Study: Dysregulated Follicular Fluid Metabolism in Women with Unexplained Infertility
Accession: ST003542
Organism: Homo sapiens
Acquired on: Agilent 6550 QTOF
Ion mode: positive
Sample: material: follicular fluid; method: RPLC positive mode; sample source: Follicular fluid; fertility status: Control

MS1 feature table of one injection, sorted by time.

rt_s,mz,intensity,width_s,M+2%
614,163.146,1.1e4,30,-
614,497.420,1.1e4,12,-
614,393.331,1.1e4,12,-
614,404.353,1.0e4,32,-
614,423.377,1.0e4,38,-
614,217.179,1.0e4,15,-
614,377.373,9.7e3,18,-
614,456.435,9.7e3,18,-
614,158.152,9.7e3,51,-
614,752.363,9.6e3,60,-
614,393.366,9.6e3,24,-
614,118.085,9.5e3,54,-
614,367.223,9.0e3,18,-
614,181.156,8.9e3,21,-
614,508.434,8.1e3,18,-
614,560.400,7.9e3,18,-
614,274.271,7.8e3,53,-
614,587.423,7.4e3,29,-
614,652.505,7.1e3,24,-
614,455.344,6.5e3,18,-
614,467.384,6.2e3,15,-
614,528.456,5.7e3,18,-
614,499.368,5.6e3,29,-
614,324.213,5.6e3,39,-
614,658.550,5.4e3,18,-
614,409.306,4.8e3,12,-
614,557.214,4.3e3,26,-
614,729.287,4.2e3,26,-
617,441.293,1.5e4,21,-
617,656.540,1.4e4,24,-
617,470.448,1.3e4,21,-
617,368.230,1.3e4,21,-
617,432.234,1.3e4,45,-
617,654.525,1.3e4,24,-
617,460.264,1.2e4,51,-
617,569.413,1.1e4,17,-
617,498.444,9.8e3,27,-
617,580.290,8.9e3,51,-
617,127.146,6.9e3,12,-
617,415.208,6.1e3,53,-
617,426.366,6.0e3,12,-
617,443.345,5.8e3,27,-
617,607.247,5.8e3,21,-
617,442.349,5.5e3,12,-
617,407.301,5.1e3,20,-
620,645.490,1.6e4,24,-
620,337.342,1.6e4,23,-
620,529.420,1.5e4,27,-
620,484.430,1.4e4,24,-
620,457.360,1.3e4,24,-
620,487.409,1.3e4,24,-
620,532.352,1.2e4,17,-
620,571.428,1.1e4,30,-
620,102.126,1.1e4,56,-
620,143.000,1.0e4,44,-
620,449.390,1.0e4,15,-
620,613.437,1.0e4,27,-
620,461.391,8.9e3,33,-
620,459.376,8.8e3,39,-
620,632.249,7.8e3,39,-
620,479.407,6.7e3,15,-
620,634.480,6.5e3,21,-
620,631.445,6.4e3,18,-
620,366.320,6.2e3,14,-
620,452.400,6.2e3,15,-
620,646.264,6.0e3,33,-
620,387.178,5.6e3,51,-
620,451.409,5.6e3,15,-
620,127.022,5.1e3,53,-
620,555.472,5.0e3,15,-
623,635.460,1.5e4,12,-
623,105.068,1.4e4,38,-
623,277.213,1.3e4,32,-
623,109.100,1.3e4,38,-
623,510.445,1.2e4,23,-
623,463.372,1.2e4,48,-
623,313.270,1.1e4,20,-
623,295.223,9.7e3,27,-
623,554.475,9.5e3,33,-
623,115.053,9.1e3,53,-
623,119.084,8.9e3,45,-
623,532.436,7.7e3,29,-
623,138.053,7.5e3,60,-
623,469.395,7.5e3,14,-
623,147.115,7.3e3,29,-
623,135.115,7.0e3,38,-
623,607.448,6.5e3,39,-
623,382.399,6.5e3,24,-
623,624.447,6.4e3,12,-
623,133.099,6.2e3,42,-
623,189.161,6.1e3,39,-
623,834.584,6.0e3,12,-
623,641.466,5.9e3,12,-
623,205.156,5.7e3,33,-
623,121.100,5.6e3,33,-
623,137.131,5.3e3,18,-
623,179.141,5.1e3,29,-
623,445.398,5.0e3,12,-
623,129.992,4.6e3,44,-
626,472.431,1.2e4,17,-
626,582.502,1.2e4,24,-
626,548.458,1.0e4,20,-
626,161.130,1.0e4,33,-
626,261.218,8.7e3,33,-
626,882.582,8.7e3,15,-
626,555.436,8.6e3,32,-
626,489.423,8.2e3,18,-
626,123.115,6.9e3,32,-
626,463.407,6.5e3,17,-
626,175.146,6.4e3,12,-
626,149.130,6.3e3,38,-
626,556.486,5.7e3,23,-
626,243.207,5.1e3,12,-
626,487.444,4.8e3,12,-
626,131.084,4.6e3,39,-
626,453.399,4.5e3,12,-
626,145.099,4.4e3,18,-
626,354.402,4.3e3,12,-
626,552.259,4.2e3,17,-
629,492.399,1.5e4,38,-
629,608.511,1.5e4,15,-
629,606.503,1.4e4,18,-
629,515.440,1.3e4,32,-
629,469.359,1.3e4,20,-
629,551.323,1.2e4,15,-
629,588.434,1.1e4,33,-
629,860.600,1.1e4,18,-
629,670.555,1.0e4,18,-
629,672.566,9.7e3,15,-
629,396.415,7.8e3,27,-
629,724.331,7.7e3,48,-
629,499.446,7.2e3,26,-
629,607.498,7.0e3,15,-
629,669.487,6.5e3,18,-
629,219.208,5.7e3,15,-
629,237.219,5.5e3,12,-
629,128.060,5.3e3,60,-
629,659.509,5.1e3,18,-
629,461.428,4.4e3,12,-
629,753.365,4.0e3,20,-
632,492.469,1.5e4,14,-
632,695.503,1.4e4,21,-
632,536.466,1.4e4,20,-
632,584.516,1.3e4,14,-
632,670.469,1.2e4,18,-
632,470.377,9.5e3,14,-
632,527.475,4.9e3,18,-
634,584.417,1.6e4,18,-
634,427.387,1.6e4,12,-
634,844.605,1.5e4,18,-
634,518.483,1.4e4,18,-
634,489.461,1.4e4,21,-
634,545.484,1.4e4,24,-
634,583.409,1.3e4,15,-
634,585.423,1.3e4,15,-
634,722.541,1.1e4,24,-
634,686.529,1.1e4,12,-
634,368.385,1.0e4,33,-
634,606.447,1.0e4,24,-
634,410.430,9.1e3,15,-
634,519.479,6.5e3,12,-
634,526.475,5.6e3,24,-
634,444.413,4.9e3,12,-
634,612.432,4.7e3,14,-
634,635.517,3.9e3,18,-
634,137.094,3.8e3,12,-
637,424.446,1.2e4,15,-
637,581.443,1.2e4,20,-
637,509.497,9.3e3,15,-
637,656.571,8.6e3,18,-
637,664.529,8.0e3,15,-
637,605.523,7.9e3,12,-
637,502.491,7.5e3,12,-
637,606.533,7.5e3,12,-
637,583.463,5.5e3,15,-
637,382.436,4.9e3,15,-
640,796.606,1.6e4,18,-
640,476.360,1.5e4,12,-
640,708.553,1.5e4,12,-
640,551.418,1.1e4,15,-
640,566.406,1.1e4,12,-
640,264.265,1.0e4,18,-
640,567.413,8.8e3,18,-
640,549.404,8.3e3,15,-
640,438.462,6.6e3,12,-
640,736.579,5.6e3,18,-
640,814.552,5.5e3,15,-
640,550.408,5.1e3,12,-
640,396.451,4.3e3,15,-
640,816.566,4.1e3,21,-
640,227.198,3.1e3,15,-
644,800.570,1.7e4,18,-
644,711.533,1.4e4,18,41
644,840.631,1.3e4,15,-
644,822.556,1.1e4,18,-
644,721.573,1.0e4,15,-
644,802.584,1.0e4,18,-
644,572.482,9.7e3,12,-
644,884.655,9.1e3,12,-
644,739.513,8.1e3,12,-
644,824.570,7.9e3,15,-
644,608.460,7.6e3,15,-
644,796.539,7.2e3,18,-
644,658.589,7.0e3,12,-
644,370.253,7.0e3,15,-
644,631.488,5.7e3,15,-
644,722.035,4.9e3,12,-
644,928.683,4.6e3,12,-
646,685.556,9.7e3,15,-
646,124.998,9.4e3,12,-
646,772.542,9.1e3,18,-
646,281.292,8.6e3,12,-
646,824.636,6.1e3,18,-
646,410.467,6.0e3,18,-
646,723.042,4.7e3,12,-
646,762.500,4.2e3,12,-
646,868.662,3.9e3,15,-
646,912.688,2.7e3,12,-
649,707.535,1.3e4,16,-
649,540.493,1.2e4,16,-
649,599.497,1.2e4,16,-
649,442.349,1.1e4,15,-
649,371.261,7.1e3,12,-
649,623.497,6.8e3,16,-
649,826.586,6.4e3,19,38
649,466.493,5.7e3,12,-
649,788.521,4.7e3,12,-
649,400.281,3.1e3,12,-
649,803.653,3.0e3,16,-
649,364.257,2.7e3,13,-
649,424.483,2.2e3,13,-
652,575.496,1.0e4,19,-
652,607.385,1.0e4,16,-
652,700.523,9.3e3,10,-
652,805.610,8.3e3,21,-
652,694.489,7.2e3,10,-
652,779.594,5.5e3,16,-
652,601.511,4.6e3,24,-
652,610.617,4.2e3,13,-
652,625.511,3.6e3,17,-
652,738.532,2.7e3,17,-
652,408.384,2.2e3,13,-
652,609.519,2.1e3,13,-
652,685.429,1.9e3,13,-
652,607.501,1.5e3,10,-
652,830.662,1.3e3,18,-
656,828.543,6.9e3,21,-
656,854.561,4.4e3,13,-
656,410.758,1.7e3,15,-
656,337.270,1.7e3,18,-
656,820.521,1.4e3,19,-
656,398.759,1.4e3,15,-
656,617.505,1.3e3,18,-
656,815.316,1.2e3,15,-
656,421.396,7.3e2,15,-
659,438.498,7.1e3,18,-
659,771.573,4.3e3,17,-
659,577.512,4.3e3,21,-
659,799.320,2.0e3,22,-
659,612.542,1.1e3,22,-
659,551.497,9.0e2,19,-
659,651.527,8.8e2,16,-
659,619.521,7.4e2,19,-
663,627.528,8.2e3,42,-
663,508.540,7.6e3,16,-
663,790.559,5.8e3,56,-
663,603.527,4.4e3,24,-
663,778.564,4.1e3,17,-
663,576.389,3.1e3,21,-
663,299.234,3.1e3,21,-
663,452.514,2.3e3,16,-
663,339.285,1.7e3,19,-
663,281.223,1.4e3,21,-
663,797.305,6.8e2,28,-
668,890.361,2.0e3,20,-
672,536.571,2.8e3,20,-
672,480.545,2.4e3,17,-
672,887.555,1.4e3,47,33
672,629.539,1.1e3,47,-
672,632.626,6.2e2,16,-
672,606.546,3.8e2,35,-
676,791.569,3.0e3,35,-
676,863.556,3.9e2,32,-
680,772.582,1.4e4,24,-
680,508.575,2.4e3,19,-
680,476.477,8.7e2,19,-
683,805.059,4.8e2,15,-
688,733.609,1.2e4,65,-
688,536.604,1.1e3,15,-
691,550.622,3.7e3,27,-
691,504.508,3.3e3,35,-
691,816.581,2.2e3,32,-
691,810.085,6.2e2,15,-
694,424.773,1.0e3,23,-
694,753.577,9.7e2,19,-
694,849.552,6.0e2,15,-
698,856.574,3.4e3,32,-
698,412.774,1.7e3,15,-
698,825.553,1.1e3,23,-
698,127.023,8.5e2,15,-
702,818.598,1.3e4,42,-
702,712.725,8.4e3,17,-
702,532.539,5.5e3,27,-
702,858.589,4.4e3,27,-
702,844.614,3.1e3,27,-
702,550.586,1.9e3,24,-
702,756.580,1.5e3,26,-
706,846.629,1.5e4,23,-
706,720.582,1.1e4,35,-
706,716.626,4.9e3,16,-
706,862.623,4.3e3,27,-
706,860.605,4.2e3,27,-
706,910.848,4.0e3,16,-
706,792.697,3.9e3,16,-
706,719.571,3.8e3,42,-
706,645.553,3.5e3,29,-
706,893.840,3.5e3,13,-
706,768.699,2.4e3,13,-
706,870.632,2.3e3,20,-
706,884.833,2.0e3,13,-
709,833.642,1.2e4,29,-
709,894.745,1.1e4,15,-
709,807.626,1.0e4,41,-
709,872.644,1.0e4,27,-
709,864.641,8.4e3,23,-
709,894.853,7.8e3,12,-
709,819.715,6.0e3,16,-
709,740.756,5.9e3,16,-
709,547.466,5.8e3,15,-
709,524.571,5.6e3,15,-
709,868.729,5.5e3,15,-
709,912.863,5.4e3,12,-
709,835.748,5.2e3,12,-
709,669.551,4.6e3,19,-
709,781.610,4.5e3,23,-
709,896.863,4.4e3,15,-
709,795.717,4.0e3,12,-
709,914.875,3.6e3,12,-
709,809.730,3.6e3,12,-
709,305.244,3.5e3,24,-
709,365.316,3.4e3,32,-
709,632.627,3.3e3,15,-
709,521.450,2.8e3,12,-
709,868.837,2.6e3,12,-
709,942.803,2.6e3,12,-
709,843.713,2.5e3,21,-
709,944.817,2.0e3,12,-
709,777.628,1.5e3,12,-
709,368.421,1.4e3,30,-
709,510.554,1.4e3,17,-
711,860.764,1.6e4,28,-
711,920.761,1.5e4,19,-
711,901.703,1.1e4,18,-
711,573.481,9.6e3,19,-
711,910.778,8.7e3,30,-
711,523.466,7.1e3,19,-
711,538.585,6.7e3,19,-
711,866.656,6.7e3,47,-
711,946.776,5.3e3,15,-
711,885.766,4.3e3,12,-
711,842.653,3.7e3,43,-
711,832.731,3.6e3,19,-
711,944.760,3.3e3,12,-
711,893.691,3.2e3,18,-
711,972.792,3.0e3,18,-
711,936.793,2.9e3,18,-
711,863.682,2.3e3,18,-
711,124.998,1.8e3,15,-
711,934.781,1.6e3,24,-
711,594.595,1.3e3,20,-
714,912.791,1.1e4,21,-
714,552.601,1.1e4,18,-
714,974.806,4.0e3,21,-
714,927.733,3.7e3,15,-
714,589.583,3.5e3,15,-
714,662.746,2.6e3,15,-
714,625.512,2.6e3,13,-
714,537.482,2.5e3,18,-
714,563.497,2.2e3,12,-
714,775.829,2.0e3,12,-
714,826.766,1.7e3,18,-
714,381.347,1.5e3,18,-
718,914.807,1.3e4,44,-
718,690.778,7.7e3,13,-
718,566.617,7.0e3,24,-
718,895.704,4.7e3,34,-
718,938.806,3.3e3,30,-
718,361.270,2.1e3,21,-
718,283.279,2.1e3,15,-
721,864.792,1.4e4,283,-
721,647.569,5.6e3,34,-
721,929.749,4.9e3,21,-
721,976.820,4.6e3,119,-
721,833.747,3.3e3,12,-
721,308.291,2.6e3,19,-
724,649.584,9.8e3,36,25
724,978.835,5.2e3,96,-
724,269.223,2.8e3,16,-
724,943.839,2.1e3,15,-
724,675.537,1.9e3,30,-
